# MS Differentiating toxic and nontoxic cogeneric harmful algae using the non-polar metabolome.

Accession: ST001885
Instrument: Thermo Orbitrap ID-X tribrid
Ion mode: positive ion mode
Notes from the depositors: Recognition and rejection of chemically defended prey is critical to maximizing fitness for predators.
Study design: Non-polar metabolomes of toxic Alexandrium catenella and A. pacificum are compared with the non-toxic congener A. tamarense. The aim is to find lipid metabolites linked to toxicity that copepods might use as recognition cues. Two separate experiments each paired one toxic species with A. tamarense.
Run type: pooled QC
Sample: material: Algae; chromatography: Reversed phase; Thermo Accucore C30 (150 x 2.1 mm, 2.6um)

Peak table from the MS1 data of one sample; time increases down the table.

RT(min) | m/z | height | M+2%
3.07 | 682.525 | 1.1e6 | -
3.07 | 646.504 | 8.3e5 | -
3.07 | 710.557 | 7.0e5 | -
3.07 | 909.679 | 6.8e5 | -
3.07 | 766.620 | 5.6e5 | -
3.08 | 790.537 | 6.6e5 | -
3.08 | 614.499 | 6.5e5 | -
3.08 | 339.345 | 6.2e5 | -
3.08 | 660.505 | 5.3e5 | -
3.09 | 1066.652 | 3.1e6 | 22
3.09 | 338.342 | 1.5e6 | -
3.09 | 868.570 | 1.3e6 | -
3.09 | 793.486 | 1.1e6 | -
3.09 | 742.583 | 1.0e6 | -
3.09 | 675.676 | 7.8e5 | -
3.09 | 822.609 | 6.3e5 | -
3.09 | 651.460 | 5.9e5 | -
3.09 | 882.667 | 5.9e5 | -
3.09 | 751.491 | 5.7e5 | -
3.10 | 724.534 | 4.3e6 | 14
3.11 | 708.562 | 3.3e6 | -
3.11 | 752.604 | 7.8e5 | -
3.12 | 635.467 | 1.9e6 | -
3.12 | 797.520 | 7.9e5 | -
3.12 | 884.625 | 7.3e5 | -
3.12 | 784.573 | 6.7e5 | -
3.12 | 742.562 | 6.3e5 | -
3.12 | 835.476 | 6.1e5 | -
3.13 | 1611.060 | 3.8e6 | 68
3.13 | 1616.015 | 2.7e6 | 64
3.13 | 333.242 | 1.1e6 | -
3.13 | 898.640 | 7.1e5 | -
3.13 | 600.484 | 5.9e5 | -
3.14 | 622.525 | 2.3e6 | -
3.14 | 1439.022 | 2.0e6 | 52
3.14 | 670.468 | 1.7e6 | -
3.14 | 760.573 | 1.6e6 | -
3.14 | 840.543 | 9.9e5 | -
3.14 | 173.448 | 9.5e5 | -
3.14 | 622.423 | 7.9e5 | -
3.14 | 740.546 | 7.3e5 | -
3.14 | 860.625 | 6.1e5 | -
3.14 | 780.353 | 5.7e5 | -
3.14 | 826.546 | 2.1e6 | -
3.14 | 173.449 | 9.8e5 | -
3.14 | 698.499 | 9.6e5 | -
3.15 | 832.524 | 3.4e6 | 19
3.15 | 958.571 | 8.6e5 | -
3.15 | 938.672 | 7.9e5 | -
3.16 | 610.447 | 2.0e6 | -
3.16 | 587.410 | 1.2e6 | -
3.16 | 1028.631 | 7.9e5 | -
3.16 | 1579.021 | 6.5e5 | 95
3.16 | 598.447 | 5.7e5 | -
3.17 | 605.420 | 2.2e6 | -
3.17 | 832.593 | 2.2e6 | -
3.17 | 876.656 | 1.4e6 | -
3.17 | 331.227 | 1.0e6 | -
3.17 | 730.583 | 8.9e5 | -
3.17 | 843.502 | 8.7e5 | -
3.17 | 616.515 | 8.5e5 | -
3.17 | 383.400 | 7.7e5 | -
3.17 | 1386.921 | 6.6e5 | 47
3.17 | 714.531 | 5.3e5 | -
3.18 | 906.538 | 2.2e6 | 15
3.18 | 870.588 | 1.5e6 | -
3.18 | 830.614 | 1.5e6 | -
3.18 | 649.458 | 1.2e6 | -
3.18 | 787.464 | 1.1e6 | -
3.18 | 1231.815 | 8.5e5 | -
3.18 | 930.646 | 7.7e5 | -
3.18 | 478.389 | 6.4e5 | -
3.18 | 810.540 | 6.0e5 | -
3.18 | 758.593 | 5.8e5 | -
3.18 | 797.555 | 5.6e5 | 91
3.19 | 812.604 | 2.8e6 | -
3.19 | 841.579 | 8.6e5 | -
3.19 | 638.499 | 6.1e5 | -
3.19 | 624.483 | 5.3e5 | 38
3.20 | 816.599 | 2.3e6 | -
3.20 | 664.536 | 2.0e6 | 26
3.20 | 818.578 | 1.9e6 | -
3.20 | 642.473 | 9.1e5 | -
3.20 | 670.504 | 6.9e5 | -
3.20 | 954.615 | 6.0e5 | -
3.21 | 814.583 | 2.5e6 | -
3.21 | 738.516 | 1.3e6 | -
3.21 | 878.282 | 1.3e6 | -
3.21 | 611.467 | 9.1e5 | -
3.21 | 1116.668 | 7.6e5 | -
3.21 | 976.664 | 6.2e5 | -
3.21 | 848.604 | 5.8e5 | -
3.22 | 1021.592 | 6.6e5 | -
3.24 | 856.558 | 2.3e6 | -
3.24 | 728.567 | 2.2e6 | -
3.24 | 770.557 | 9.8e5 | -
3.25 | 904.599 | 3.1e6 | 20
3.25 | 838.619 | 1.3e6 | -
3.25 | 762.588 | 8.1e5 | -
3.25 | 1767.186 | 7.8e5 | -
3.25 | 865.321 | 6.5e5 | -
3.25 | 879.979 | 6.1e5 | -
3.25 | 962.573 | 6.0e5 | -
3.25 | 788.604 | 2.9e6 | 14
3.25 | 578.499 | 2.3e6 | -
3.25 | 377.284 | 6.4e5 | -
3.27 | 620.492 | 2.3e6 | -
3.28 | 674.520 | 2.5e6 | -
3.28 | 600.483 | 1.4e6 | -
3.28 | 465.514 | 1.0e6 | -
3.29 | 671.471 | 3.3e6 | -
3.29 | 1567.122 | 2.1e6 | -
3.29 | 173.448 | 2.0e6 | -
3.29 | 779.729 | 6.2e5 | -
3.29 | 771.561 | 5.3e5 | -
3.30 | 1425.007 | 3.1e6 | 61
3.30 | 746.557 | 3.1e6 | 20
3.30 | 766.504 | 1.1e6 | -
3.30 | 778.714 | 1.1e6 | -
3.31 | 612.462 | 1.4e6 | -
3.31 | 1566.120 | 1.4e6 | -
3.31 | 589.425 | 1.1e6 | -
3.31 | 620.510 | 7.6e5 | -
3.31 | 653.441 | 5.7e5 | -
3.32 | 740.546 | 2.0e6 | -
3.32 | 808.524 | 1.9e6 | 46
3.33 | 686.182 | 2.8e6 | 29
3.33 | 607.436 | 2.3e6 | -
3.33 | 1400.983 | 1.8e6 | 53
3.33 | 698.499 | 1.6e6 | -
3.33 | 173.449 | 1.2e6 | -
3.33 | 333.242 | 1.0e6 | -
3.33 | 858.540 | 9.5e5 | -
3.33 | 754.562 | 8.4e5 | -
3.33 | 590.429 | 7.2e5 | -
3.33 | 845.518 | 6.5e5 | -
3.34 | 878.569 | 3.7e6 | -
3.34 | 716.567 | 2.5e6 | -
3.34 | 636.520 | 8.2e5 | -
3.34 | 642.473 | 7.0e5 | -
3.34 | 762.531 | 6.4e5 | -
3.34 | 856.598 | 6.0e5 | -
3.35 | 629.418 | 3.0e6 | -
3.35 | 736.513 | 1.9e6 | -
3.35 | 740.531 | 1.9e6 | -
3.35 | 640.515 | 1.6e6 | -
3.35 | 816.598 | 1.5e6 | -
3.35 | 684.541 | 6.4e5 | -
3.35 | 823.568 | 5.4e5 | -
3.36 | 816.562 | 2.9e6 | 16
3.36 | 652.494 | 2.4e6 | -
3.36 | 447.347 | 1.6e6 | -
3.36 | 824.646 | 1.3e6 | -
3.36 | 834.540 | 1.1e6 | -
3.36 | 928.599 | 9.6e5 | -
3.36 | 821.517 | 8.9e5 | -
3.36 | 405.213 | 6.9e5 | -
3.36 | 645.470 | 5.8e5 | -
3.36 | 903.667 | 4.0e6 | 20
3.36 | 492.405 | 1.1e6 | -
3.36 | 668.546 | 6.6e5 | -
3.36 | 534.452 | 5.9e5 | -
3.37 | 814.583 | 5.3e5 | -
3.38 | 798.588 | 3.6e6 | -
3.38 | 590.445 | 1.3e6 | -
3.38 | 712.572 | 8.7e5 | -
3.38 | 754.619 | 6.7e5 | -
3.38 | 768.635 | 6.6e5 | -
3.39 | 811.497 | 1.2e6 | -
3.39 | 954.615 | 8.4e5 | -
3.39 | 562.504 | 6.6e5 | -
3.40 | 843.755 | 1.6e6 | 29
3.40 | 865.579 | 1.2e6 | -
3.40 | 539.428 | 5.4e5 | -
3.41 | 419.397 | 3.4e6 | -
3.41 | 442.473 | 3.2e6 | 6
3.41 | 470.504 | 2.0e6 | -
3.41 | 859.539 | 1.2e6 | 15
3.42 | 815.805 | 3.0e6 | 11
3.42 | 441.453 | 2.1e6 | -
3.42 | 880.928 | 1.4e6 | 19
3.42 | 787.693 | 1.3e6 | -
3.42 | 1212.213 | 1.1e6 | 38
3.42 | 629.475 | 5.7e5 | -
3.42 | 455.468 | 5.4e5 | -
3.44 | 748.572 | 1.5e6 | 19
3.44 | 576.483 | 5.9e5 | -
3.45 | 770.614 | 2.2e6 | 13
3.45 | 616.461 | 1.2e6 | -
3.45 | 1256.736 | 1.1e6 | 30
3.45 | 536.588 | 6.2e5 | -
3.46 | 780.620 | 1.6e6 | -
3.46 | 760.201 | 8.9e5 | 39
3.46 | 871.533 | 8.6e5 | -
3.46 | 603.460 | 7.9e5 | -
3.46 | 832.557 | 6.9e5 | -
3.46 | 628.551 | 6.5e5 | -
3.46 | 857.625 | 6.3e5 | -
3.46 | 670.504 | 5.4e5 | -
3.47 | 631.433 | 1.6e6 | -
3.47 | 650.535 | 8.8e5 | -
3.47 | 642.473 | 6.8e5 | -
3.48 | 866.578 | 4.4e6 | 13
3.48 | 760.573 | 1.6e6 | 17
3.48 | 853.579 | 1.2e6 | -
3.48 | 780.599 | 1.2e6 | -
3.48 | 938.672 | 7.1e5 | -
3.48 | 654.509 | 3.7e6 | -
3.48 | 718.562 | 1.3e6 | -
3.48 | 609.451 | 1.2e6 | -
3.48 | 605.477 | 1.0e6 | -
3.48 | 563.467 | 6.9e5 | -
3.49 | 690.531 | 4.3e6 | 9
3.49 | 638.478 | 2.3e6 | 16
3.49 | 922.677 | 2.3e6 | 24
3.49 | 724.573 | 1.7e6 | 13
3.49 | 812.556 | 1.6e6 | -
3.49 | 837.584 | 1.5e6 | -
3.49 | 581.478 | 1.2e6 | -
3.49 | 655.433 | 1.1e6 | -
3.49 | 899.672 | 9.7e5 | -
3.49 | 744.520 | 9.3e5 | -
3.49 | 698.557 | 8.4e5 | -
3.49 | 615.441 | 7.3e5 | -
3.49 | 646.505 | 6.8e5 | -
3.49 | 943.662 | 6.7e5 | -
3.49 | 624.462 | 6.6e5 | -
3.49 | 854.603 | 6.4e5 | -
3.50 | 1585.068 | 2.9e6 | 52
3.50 | 787.523 | 2.1e6 | -
3.50 | 1551.015 | 2.0e6 | 63
3.50 | 598.504 | 1.4e6 | 36
3.50 | 1585.569 | 1.4e6 | -
3.50 | 633.451 | 1.1e6 | -
3.50 | 523.472 | 5.6e5 | -
3.51 | 572.467 | 2.0e6 | 10
3.51 | 1568.041 | 1.7e6 | 36
3.51 | 835.568 | 1.1e6 | -
3.52 | 766.547 | 3.4e6 | 11
3.52 | 789.479 | 2.2e6 | 15
3.52 | 812.604 | 1.4e6 | -
3.52 | 674.536 | 1.0e6 | -
3.52 | 793.560 | 7.3e5 | -
3.52 | 788.526 | 6.2e5 | -
3.53 | 792.562 | 1.8e6 | 27
3.53 | 716.546 | 1.2e6 | -
3.54 | 622.504 | 2.1e6 | -
3.55 | 930.615 | 1.3e6 | -
3.58 | 639.494 | 9.4e5 | -
3.58 | 813.607 | 8.4e5 | -
3.59 | 842.578 | 1.5e6 | -
3.59 | 762.528 | 1.3e6 | -
3.59 | 1099.639 | 1.1e6 | -
3.59 | 173.448 | 1.1e6 | -
3.59 | 736.593 | 1.1e6 | -
3.59 | 956.631 | 1.1e6 | -
3.59 | 770.593 | 9.5e5 | -
3.59 | 821.270 | 7.6e5 | -
3.59 | 920.661 | 1.6e6 | -
3.59 | 808.049 | 8.3e5 | -
3.59 | 614.478 | 6.9e5 | -
3.60 | 490.447 | 1.6e6 | -
3.60 | 750.528 | 9.1e5 | -
3.61 | 173.449 | 1.7e6 | -
3.61 | 952.301 | 9.6e5 | 67
3.61 | 591.441 | 5.9e5 | -
3.62 | 883.533 | 8.8e5 | -
3.62 | 889.576 | 7.3e5 | -
3.62 | 905.515 | 6.2e5 | -
3.63 | 631.433 | 1.9e6 | -
3.63 | 654.509 | 1.5e6 | -
3.63 | 748.549 | 1.4e6 | -
3.63 | 700.551 | 7.2e5 | -
3.64 | 747.502 | 3.5e6 | 9
3.64 | 632.528 | 2.9e6 | -
3.64 | 553.390 | 2.4e6 | -
3.64 | 1495.085 | 1.1e6 | 59
3.64 | 770.578 | 8.2e5 | -
3.65 | 756.599 | 3.7e6 | 15
3.65 | 604.461 | 9.8e5 | -
3.65 | 872.604 | 6.4e5 | -
3.66 | 698.499 | 1.7e6 | 14
3.66 | 1256.897 | 5.5e5 | -
3.67 | 569.385 | 4.6e6 | 8
3.67 | 618.513 | 4.4e6 | -
3.67 | 966.682 | 3.0e6 | 16
3.67 | 635.467 | 1.4e6 | -
3.67 | 768.578 | 1.2e6 | -
3.67 | 726.531 | 1.1e6 | -
3.67 | 547.403 | 9.5e5 | -
3.67 | 849.584 | 6.3e5 | -
3.67 | 851.599 | 6.0e5 | -
3.67 | 1232.736 | 5.6e5 | -
3.68 | 795.573 | 4.6e6 | 15
3.68 | 634.508 | 3.7e6 | -
3.68 | 786.625 | 1.6e6 | -
3.68 | 648.523 | 1.4e6 | 17
3.68 | 1203.844 | 1.1e6 | -
3.68 | 940.687 | 8.6e5 | -
3.68 | 423.431 | 6.6e5 | -
3.69 | 1315.909 | 1.1e6 | 41
3.69 | 740.604 | 6.9e5 | -
3.69 | 411.431 | 6.1e5 | -
3.69 | 914.620 | 5.6e5 | -
3.70 | 1227.844 | 9.5e5 | 37
3.70 | 956.631 | 8.7e5 | -
3.70 | 692.567 | 8.7e5 | -
3.70 | 669.449 | 6.0e5 | -
3.70 | 692.525 | 5.6e5 | -
3.70 | 659.467 | 1.4e6 | 12
3.70 | 478.389 | 8.8e5 | -
3.70 | 641.457 | 6.5e5 | -
3.71 | 1339.908 | 1.4e6 | 50
3.71 | 640.588 | 5.5e5 | -
3.72 | 788.233 | 1.0e6 | 40
3.72 | 697.423 | 8.3e5 | 17
3.72 | 405.213 | 6.0e5 | -
3.73 | 858.645 | 1.5e6 | 20
3.73 | 924.692 | 1.3e6 | 24
3.73 | 703.505 | 1.3e6 | -
3.73 | 1149.654 | 1.1e6 | 29
3.73 | 821.589 | 9.4e5 | -
3.73 | 812.544 | 9.3e5 | -
3.74 | 766.547 | 1.2e6 | 12
3.74 | 436.342 | 1.1e6 | -
3.74 | 771.502 | 5.8e5 | -
3.75 | 798.588 | 2.9e6 | 15
3.75 | 679.491 | 5.4e5 | -
3.76 | 1044.668 | 1.4e6 | 22
3.76 | 717.526 | 1.2e6 | 11
3.77 | 792.563 | 2.1e6 | 12
3.77 | 838.619 | 1.0e6 | -
3.77 | 797.518 | 8.5e5 | 13
3.77 | 625.444 | 5.4e5 | -
3.78 | 656.525 | 3.5e6 | -
3.78 | 937.586 | 1.3e6 | 14
3.78 | 670.537 | 1.3e6 | -
3.78 | 1243.909 | 1.2e6 | -
3.78 | 627.460 | 8.1e5 | -
3.78 | 636.520 | 7.3e5 | -
3.78 | 700.234 | 5.4e5 | -
3.79 | 611.467 | 1.8e6 | -
3.79 | 653.510 | 1.7e6 | 29
3.79 | 842.650 | 8.4e5 | -
3.79 | 712.573 | 6.7e5 | -
3.79 | 1075.638 | 6.2e5 | -
3.79 | 593.457 | 6.0e5 | -
3.80 | 1433.045 | 1.4e6 | -
3.80 | 622.504 | 7.7e5 | -
3.80 | 907.558 | 6.4e5 | -
3.81 | 881.610 | 3.4e6 | 21
3.81 | 576.462 | 3.0e6 | -
3.81 | 824.592 | 1.1e6 | -
3.81 | 670.507 | 6.2e5 | -
3.82 | 687.534 | 1.2e6 | -
3.82 | 1622.182 | 2.0e6 | 49
3.83 | 1609.185 | 1.4e6 | 97
3.83 | 577.466 | 1.3e6 | -
3.83 | 795.191 | 1.1e6 | -
3.84 | 794.202 | 1.8e6 | -
3.84 | 807.084 | 1.7e6 | -
3.84 | 808.098 | 1.1e6 | -
3.84 | 200.277 | 6.2e5 | -
3.85 | 692.531 | 3.6e6 | -
3.85 | 738.528 | 2.6e6 | -
3.85 | 173.448 | 2.4e6 | -
3.85 | 1612.193 | 1.2e6 | -
3.85 | 200.276 | 6.5e5 | -
3.86 | 173.449 | 1.9e6 | -
3.86 | 1500.168 | 1.5e6 | 53
3.86 | 1851.204 | 7.3e5 | -
3.87 | 795.574 | 8.4e5 | -
3.88 | 396.420 | 2.3e6 | -
3.89 | 698.499 | 4.4e6 | -
3.89 | 764.544 | 2.8e6 | -
3.89 | 1484.065 | 2.5e6 | -
3.89 | 1481.068 | 2.2e6 | 59
3.89 | 602.478 | 1.6e6 | -
3.89 | 928.636 | 1.5e6 | -
3.89 | 643.472 | 1.1e6 | -
3.90 | 661.483 | 2.9e6 | 14
3.90 | 744.599 | 1.5e6 | -
3.90 | 333.242 | 1.1e6 | -
3.91 | 768.578 | 1.8e6 | 18
3.91 | 840.634 | 1.6e6 | -
3.91 | 728.567 | 1.3e6 | -
3.91 | 726.531 | 1.3e6 | -
3.91 | 782.593 | 1.1e6 | -
3.92 | 1343.940 | 1.5e6 | -
3.92 | 745.502 | 1.1e6 | -
3.92 | 622.504 | 8.0e5 | -
3.93 | 690.509 | 3.9e6 | 11
3.93 | 573.488 | 2.4e6 | -
3.93 | 726.588 | 1.7e6 | -
3.93 | 588.499 | 1.4e6 | -
3.93 | 834.220 | 1.2e6 | -
3.93 | 858.645 | 8.3e5 | -
3.93 | 767.484 | 6.5e5 | -
3.93 | 852.677 | 6.2e5 | -
3.93 | 940.687 | 6.0e5 | -
